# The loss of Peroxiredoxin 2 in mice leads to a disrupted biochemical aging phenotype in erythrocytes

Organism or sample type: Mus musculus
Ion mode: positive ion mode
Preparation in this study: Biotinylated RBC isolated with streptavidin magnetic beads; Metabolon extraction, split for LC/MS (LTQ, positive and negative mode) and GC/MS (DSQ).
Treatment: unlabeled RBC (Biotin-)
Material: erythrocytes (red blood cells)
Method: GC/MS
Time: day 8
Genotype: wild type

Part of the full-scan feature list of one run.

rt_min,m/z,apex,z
4.36,145.2,2.2e6,-
4.36,88.1,2.1e6,1
4.36,219.1,1.8e6,1
4.36,58.1,1.5e6,-
4.36,115.1,1.1e6,-
4.36,55.1,1.1e6,-
4.36,101.1,8.7e5,-
4.36,67.0,8.5e5,1
4.36,87.1,7.3e5,-
4.36,71.0,7.3e5,-
4.36,102.1,7.0e5,-
4.36,57.1,6.4e5,-
4.36,61.1,5.8e5,1
4.36,52.1,5.7e5,-
4.36,188.1,5.3e5,-
4.36,60.1,5.0e5,-
4.36,129.2,4.4e5,-
4.36,103.1,4.3e5,-
4.36,70.1,3.8e5,-
4.37,189.3,6.7e5,-
4.37,128.8,4.1e5,-
4.42,221.1,6.4e5,1
4.46,72.0,5.2e5,-
4.46,103.0,6.2e5,1
4.46,192.1,5.0e5,-
4.47,225.2,3.3e5,1
4.50,75.0,7.6e5,-
4.69,142.4,3.7e5,-
4.69,143.1,2.8e6,1
4.69,75.0,1.0e6,-
4.69,188.2,6.5e5,1
4.69,70.1,5.4e5,-
4.69,74.1,4.4e5,-
4.69,56.1,3.4e5,-
4.69,59.1,3.3e5,-
4.73,86.1,5.1e7,1
4.73,73.0,2.3e7,1
4.73,85.1,7.5e6,-
4.73,198.1,6.8e6,1
4.73,77.0,6.5e6,1
4.73,58.1,4.3e6,-
4.73,72.1,3.7e6,-
4.73,56.1,3.3e6,-
4.73,57.1,2.8e6,-
4.73,120.0,1.5e6,1
4.73,127.1,1.4e6,1
4.73,130.1,9.5e5,-
4.73,71.1,9.3e5,-
4.73,170.1,8.8e5,1
4.73,69.1,8.4e5,-
4.73,255.1,6.5e5,-
4.73,55.1,5.3e5,-
4.73,113.0,3.6e5,-
4.73,70.1,2.1e6,-
4.73,83.8,7.9e5,-
4.73,76.1,7.3e5,-
4.73,59.1,5.4e5,-
4.73,63.1,3.9e5,-
4.74,115.4,7.2e5,-
4.75,116.1,1.1e7,1
4.75,147.1,2.2e6,1
4.75,115.1,8.9e5,-
4.75,190.2,7.6e5,-
4.75,100.1,3.4e5,-
4.77,169.8,3.9e5,1
4.78,170.2,3.9e5,1
4.85,81.1,1.0e6,-
4.85,89.1,3.2e5,-
4.86,75.0,1.8e6,-
4.86,55.1,1.2e6,-
4.86,67.1,1.2e6,1
4.86,82.1,1.2e6,-
4.86,83.2,6.0e5,-
4.86,59.1,4.4e5,-
4.86,80.5,4.2e5,-
4.89,143.1,2.1e6,1
4.89,70.0,3.8e5,-
4.89,188.2,3.2e5,-
4.91,101.2,9.3e5,-
4.91,176.2,4.9e5,1
4.92,102.1,9.5e6,1
4.92,73.0,9.5e6,1
4.92,147.1,4.0e6,1
4.92,204.2,6.3e5,-
4.92,146.2,5.9e5,-
4.92,59.1,5.5e5,-
4.92,66.0,4.2e5,-
4.92,100.3,3.6e5,-
4.92,72.2,9.1e5,-
5.01,73.0,3.1e6,1
5.01,130.1,7.0e5,-
5.01,188.2,5.1e5,1
5.02,72.2,4.1e5,-
5.11,147.1,1.1e6,1
5.13,191.2,5.4e5,-
5.31,281.2,4.0e5,1
5.32,147.1,1.3e6,-
5.32,148.2,1.2e6,-
5.32,90.3,5.5e5,-
5.32,188.1,3.8e5,-
5.32,65.1,3.6e5,-
5.32,91.1,3.7e6,-
5.32,92.1,2.2e6,1
5.32,77.1,4.7e5,-
5.37,188.1,3.2e5,-
5.39,241.1,3.9e5,1
5.42,225.2,5.1e5,-
5.42,73.0,5.3e6,1
5.42,221.1,1.6e6,1
5.42,147.1,1.4e6,-
5.42,248.1,6.2e5,1
5.42,336.1,4.5e5,1
5.42,148.1,3.3e5,-
5.45,99.1,4.9e5,-
5.45,126.1,1.5e6,1
5.45,71.1,7.5e5,-
5.45,84.1,5.3e5,1
5.45,56.1,4.8e5,-
5.45,70.1,4.4e5,-
5.46,126.3,6.9e5,-
5.56,248.2,5.4e5,-
5.56,73.0,4.6e6,1
5.56,221.1,2.3e6,1
5.56,147.1,1.6e6,1
5.56,225.1,1.4e6,1
5.57,72.1,5.8e5,-
5.63,150.9,6.8e5,-
5.63,73.0,6.9e6,1
5.63,147.1,3.4e6,1
5.63,174.1,8.7e5,1
5.63,192.1,8.3e5,1
5.63,103.0,6.4e5,-
5.63,77.0,6.3e5,1
5.63,151.2,4.8e5,-
5.63,146.0,3.5e5,-
5.63,100.1,3.2e5,1
5.64,72.0,5.0e5,-
5.70,100.1,9.1e5,1
5.79,211.1,4.6e5,-
5.82,174.2,7.6e5,1
5.85,72.5,3.3e5,-
5.99,189.1,7.3e5,1
5.99,147.1,1.5e6,1
5.99,171.1,3.7e5,1
6.14,170.1,4.3e5,-
6.18,296.2,3.4e6,-
6.18,224.5,9.7e5,-
6.18,188.4,5.7e5,-
6.18,292.0,3.3e5,-
6.19,299.1,2.0e8,1
6.19,73.0,7.0e7,1
6.19,314.1,2.4e7,1
6.19,133.0,1.3e7,1
6.19,283.1,1.2e7,1
6.19,207.1,9.9e6,1
6.19,211.0,9.4e6,1
6.19,147.1,6.6e6,1
6.19,193.0,6.5e6,1
6.19,191.0,6.1e6,-
6.19,296.8,5.6e6,-
6.19,225.1,4.7e6,1
6.19,131.1,3.0e6,-
6.19,312.8,2.5e6,-
6.19,295.8,2.4e6,-
6.19,205.2,2.4e6,-
6.19,295.2,2.2e6,-
6.19,313.2,2.2e6,-
6.19,59.1,2.2e6,1
6.19,77.0,2.0e6,-
6.19,115.0,2.0e6,-
6.19,192.1,2.0e6,-
6.19,189.1,1.9e6,-
6.19,181.0,1.8e6,1
6.19,119.0,1.8e6,-
6.19,221.2,1.6e6,-
6.19,210.1,1.4e6,-
6.19,71.1,1.4e6,-
6.19,103.0,1.3e6,-
6.19,117.0,1.3e6,-
6.19,206.1,1.2e6,-
6.19,137.0,1.2e6,1
6.19,121.0,1.2e6,1
6.19,131.9,1.2e6,-
6.19,190.1,1.1e6,-
6.19,151.0,1.1e6,1
6.19,269.1,1.1e6,1
6.19,294.3,1.0e6,-
6.19,177.0,8.7e5,-
6.19,165.0,8.4e5,-
6.19,179.0,8.3e5,-
6.19,293.4,8.1e5,-
6.19,57.0,7.1e5,-
6.19,58.1,6.9e5,-
6.19,282.0,6.8e5,-
6.19,267.1,6.6e5,-
6.19,163.1,6.4e5,-
6.19,223.9,6.2e5,-
6.19,281.1,6.2e5,-
6.19,167.0,5.8e5,1
6.19,183.0,5.7e5,1
6.19,292.6,5.6e5,-
6.19,145.2,5.3e5,-
6.19,255.0,4.8e5,1
6.19,253.1,4.7e5,-
6.19,222.2,4.4e5,-
6.19,116.1,4.3e5,-
6.19,223.1,4.3e5,-
6.19,120.1,4.2e5,-
6.19,118.1,4.0e5,-
6.19,107.0,3.8e5,1
6.19,197.1,3.8e5,-
6.19,123.0,3.7e5,1
6.19,204.1,3.6e5,-
6.19,102.1,3.5e5,-
6.19,180.1,3.4e5,-
6.19,91.1,3.9e6,-
6.19,92.1,3.0e6,1
6.19,162.1,1.0e6,-
6.19,105.0,1.0e6,-
6.19,146.2,9.9e5,-
6.19,130.4,5.3e5,-
6.19,78.1,4.8e5,-
6.19,89.0,4.7e5,-
6.19,104.0,4.4e5,-
6.19,79.0,3.8e5,-
6.19,130.0,3.8e5,-
6.19,89.9,3.6e5,-
6.19,65.1,3.2e5,-
6.22,70.1,9.5e5,-
6.22,160.1,4.4e5,-
6.23,170.2,4.6e5,1
6.43,142.1,4.1e6,1
6.43,73.0,2.1e6,1
6.49,174.2,4.6e5,1
6.75,73.0,2.8e6,1
6.77,207.1,1.6e6,1
6.77,72.1,3.3e5,-
6.90,204.2,9.5e6,1
6.90,218.1,6.5e6,1
6.90,147.1,2.3e6,1
6.90,100.1,1.2e6,1
6.90,72.2,1.2e6,-
6.90,278.2,6.5e5,-
6.90,116.1,5.3e5,-
6.90,216.2,5.0e5,-
6.90,189.1,3.9e5,-
6.90,306.2,3.7e5,1
6.90,131.1,3.5e5,-
6.91,73.0,9.2e6,1
6.91,188.2,1.0e6,-
6.91,217.0,5.9e5,-
6.91,202.9,5.9e5,-
6.91,133.1,5.9e5,-
6.91,217.4,5.0e5,-
6.91,59.1,4.2e5,-
6.91,241.1,2.7e6,1
6.91,256.2,5.1e5,-
6.92,113.1,3.4e5,-
7.03,216.3,3.5e5,1
7.03,72.1,3.5e5,-
7.09,112.1,3.2e5,1
7.10,117.1,4.8e5,1
7.10,72.2,4.4e5,-
7.10,292.2,3.2e5,-
7.11,73.0,2.2e6,1
7.11,219.2,8.2e5,-
7.11,291.1,3.8e5,-
7.41,126.1,3.4e6,1
7.41,125.3,6.2e5,-
7.41,75.1,3.2e5,-
7.67,230.2,7.8e5,1
7.73,147.3,3.4e5,-
7.74,71.1,3.4e5,-
7.74,72.2,3.2e5,-
7.81,147.1,1.6e6,1
7.81,151.2,6.3e5,1
7.83,91.1,4.2e6,-
7.83,92.1,3.8e6,1
7.83,73.1,2.0e6,-
7.83,190.2,1.0e6,-
7.83,281.2,7.7e5,1
7.83,57.2,6.0e5,1
7.83,77.0,5.0e5,-
7.83,105.0,3.4e5,-
7.83,90.4,4.1e5,-
7.86,170.2,3.5e5,-
7.88,147.1,2.9e6,1
7.88,233.2,9.2e5,1
7.88,189.2,5.1e5,-
7.88,245.1,3.6e5,1
7.88,190.1,3.6e5,-
7.88,73.0,5.7e6,1
7.88,55.1,3.6e5,-
7.88,191.1,3.2e5,1
8.07,194.9,4.9e5,-
8.07,196.1,9.2e6,1
8.07,73.0,4.4e6,1
8.07,195.4,9.4e5,-
8.07,147.1,8.7e5,-
8.07,77.1,5.0e5,-
8.07,270.2,4.4e5,1
8.07,72.1,3.3e5,-
8.11,231.3,6.3e5,-
8.12,73.0,5.1e6,1
8.12,232.1,4.8e6,1
8.12,218.1,1.1e6,1
8.12,100.1,5.8e5,1
8.12,72.1,3.2e5,-
8.14,146.7,3.8e5,-
8.15,156.1,5.6e6,1
8.15,73.0,4.0e6,-
8.15,147.1,1.4e6,-
8.15,230.2,6.2e5,-
8.15,155.1,6.0e5,-
8.15,258.2,4.1e5,1
8.38,73.1,7.2e5,-
8.38,115.1,4.4e5,-
8.72,207.1,6.1e5,-
8.80,142.2,1.6e6,1
8.80,70.1,8.5e5,1
8.82,246.2,5.2e6,1
8.82,73.0,4.3e6,1
8.82,128.1,1.6e6,-
8.82,147.1,1.6e6,1
8.82,245.2,7.1e5,-
8.82,156.1,6.5e5,-
8.82,230.2,5.4e5,1
8.82,72.1,4.5e5,-
8.82,129.2,3.9e5,-
8.82,100.1,3.6e5,-
8.82,218.2,3.4e5,-
8.82,84.1,3.3e5,-
8.82,56.0,3.2e5,-
9.08,451.1,1.2e6,1
9.08,73.0,1.1e6,1
9.16,73.1,6.5e5,-
9.29,92.1,3.2e6,1
9.29,91.1,2.9e6,-
9.29,218.3,8.0e5,1
9.30,133.0,3.2e5,-
9.35,277.2,3.7e6,1
9.35,292.3,1.6e6,1
9.35,57.1,8.2e5,1
9.35,221.2,7.7e5,1
9.35,73.0,4.8e6,1
9.35,72.4,9.4e5,-
9.41,84.1,1.0e6,1
9.42,73.0,1.4e6,-
9.42,156.2,7.3e5,1
9.56,128.2,6.7e5,-
9.56,202.3,4.2e5,-
9.56,73.0,6.4e6,1
9.56,227.2,4.1e6,1
9.56,147.1,3.1e6,1
9.56,203.2,2.2e6,1
9.56,317.2,9.9e5,-
9.56,126.1,7.3e5,1
9.56,156.1,7.0e5,1
9.56,216.2,6.1e5,1
9.56,155.2,5.1e5,-
9.56,72.2,4.4e5,-
9.56,188.2,4.0e5,-
9.56,131.0,3.2e5,-
9.63,73.1,9.2e5,-
9.63,217.2,4.1e5,-
9.63,129.1,3.3e5,1
9.71,128.2,7.3e5,-
9.72,73.0,2.1e7,-
9.72,117.0,1.5e7,1
9.72,271.2,1.5e7,1
9.72,75.0,1.4e7,1
9.72,129.0,6.4e6,1
9.72,132.1,4.2e6,1
9.72,145.1,3.5e6,1
9.72,55.1,3.3e6,-
9.72,74.1,3.0e6,-
9.72,131.1,2.4e6,-
9.72,69.1,1.4e6,-
9.72,270.3,1.1e6,-
9.72,71.9,7.4e5,-
9.72,201.2,7.3e5,1
9.72,95.1,6.0e5,-
9.72,56.1,6.0e5,-
9.72,61.1,5.9e5,1
9.72,71.1,5.7e5,-
9.72,67.1,5.4e5,-
9.72,81.1,5.2e5,-
9.72,98.1,4.6e5,-
9.72,243.3,4.2e5,-
9.72,97.1,4.0e5,-
9.72,269.4,4.0e5,-
9.72,70.1,3.8e5,-
9.72,114.9,3.7e5,-
9.72,58.1,3.7e5,-
9.72,59.1,3.7e5,-
9.72,226.8,3.3e5,-
9.72,54.2,3.2e5,-
9.72,116.1,2.5e6,-
9.72,57.1,1.1e6,-
9.72,227.3,7.3e5,1
